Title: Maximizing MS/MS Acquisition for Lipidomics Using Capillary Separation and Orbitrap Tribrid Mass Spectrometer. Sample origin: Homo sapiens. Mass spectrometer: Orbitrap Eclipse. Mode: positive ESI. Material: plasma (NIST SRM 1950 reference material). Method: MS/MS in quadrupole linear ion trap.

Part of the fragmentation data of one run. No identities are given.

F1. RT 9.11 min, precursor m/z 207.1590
44.918   11
55.008   5
57.036   6
73.009   6
80.870   76
89.039   6
90.983   6
109.071   5
119.107   6
125.022   7
133.044   5
147.022   16
149.031   8
151.109   5
161.076   7
162.944   13
164.012   31
165.012   24
165.994   100
169.025   5
179.065   5
189.106   8

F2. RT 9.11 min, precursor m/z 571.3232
80.942   15
84.053   19
102.110   19
123.119   59
135.027   11
144.158   13
158.915   12
202.194   80
216.106   71
284.049   17
284.792   11
285.099   12
298.233   22
357.153   13
371.173   100
397.213   17
416.215   13
433.147   13
435.007   12
453.286   11
464.207   17
513.316   18

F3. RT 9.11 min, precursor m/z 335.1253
56.996   2
80.924   24
82.920   13
84.099   3
85.083   3
90.969   6
121.089   9
123.073   3
140.906   6
149.039   7
199.096   3
202.070   5
203.137   4
214.799   2
217.047   8
218.980   3
241.036   5
266.975   3
277.043   6
285.251   2
317.141   3
335.122   100

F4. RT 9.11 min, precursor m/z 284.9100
80.952   100
82.958   4
84.083   11
88.074   8
90.916   32
98.960   10
142.152   7
143.105   10
144.074   9
145.040   5
148.951   6
158.936   5
159.922   5
202.084   9
216.958   7
224.916   6
242.997   6
268.996   6

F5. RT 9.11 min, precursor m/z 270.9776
56.973   8
80.991   25
82.914   14
88.050   10
90.970   10
97.109   7
102.133   10
105.032   60
117.031   15
123.130   14
130.080   6
134.958   100
142.129   16
143.056   6
144.928   17
189.046   6
202.121   8
202.976   17
213.059   11
220.869   13
229.050   6
242.936   6

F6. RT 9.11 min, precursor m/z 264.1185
204.050   47
206.124   7
222.077   100

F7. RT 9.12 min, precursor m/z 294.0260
57.064   13
58.014   13
80.984   21
100.962   28
102.032   36
123.118   27
143.028   14
145.039   21
157.059   15
161.011   26
162.913   16
164.096   100
170.888   12
176.018   35
202.116   38
203.175   20
221.154   24
225.951   30
233.805   10
238.012   26
258.082   15
276.070   16

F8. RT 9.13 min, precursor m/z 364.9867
80.942   72
82.887   23
90.951   60
102.087   23
123.131   21
143.104   15
158.926   19
160.966   23
170.990   15
188.970   89
191.011   51
202.175   25
208.962   20
244.927   85
246.897   22
248.995   100
265.206   16
286.903   25
296.691   19
297.140   17
304.911   21
306.963   53

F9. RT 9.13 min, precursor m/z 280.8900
72.980   36
81.007   82
82.936   95
91.049   76
96.873   15
104.963   28
107.097   16
116.974   56
123.090   20
144.983   76
163.082   37
164.024   27
164.991   39
174.962   27
185.107   21
220.968   64
223.002   100
225.048   31
244.994   38
262.995   28
264.973   28
266.931   63

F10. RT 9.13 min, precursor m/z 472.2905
81.047   13
101.043   13
102.134   56
103.127   7
114.988   9
123.064   64
133.089   10
159.027   7
174.914   7
176.026   7
184.066   12
209.974   8
216.136   100
218.085   12
242.062   8
245.989   8
258.188   86
303.126   7
331.140   10
332.178   8
371.212   7
372.191   28

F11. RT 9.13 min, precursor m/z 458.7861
80.932   100
90.951   40
123.001   25
134.963   32
148.893   42
166.961   46
196.842   26
206.899   35
217.104   20
221.070   46
225.030   85
239.084   83
264.877   52
281.114   32
295.024   20
299.026   60
322.773   22
323.186   27
332.924   24
340.919   22
343.032   34
400.899   22

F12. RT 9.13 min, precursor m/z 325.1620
57.013   37
68.977   24
80.993   100
82.968   56
90.969   27
108.900   29
123.139   33
134.950   21
145.019   54
149.001   22
158.977   37
165.049   22
189.053   73
193.140   38
201.881   24
205.020   57
246.947   20
262.048   21
264.951   45
267.034   81
279.109   19
306.888   29
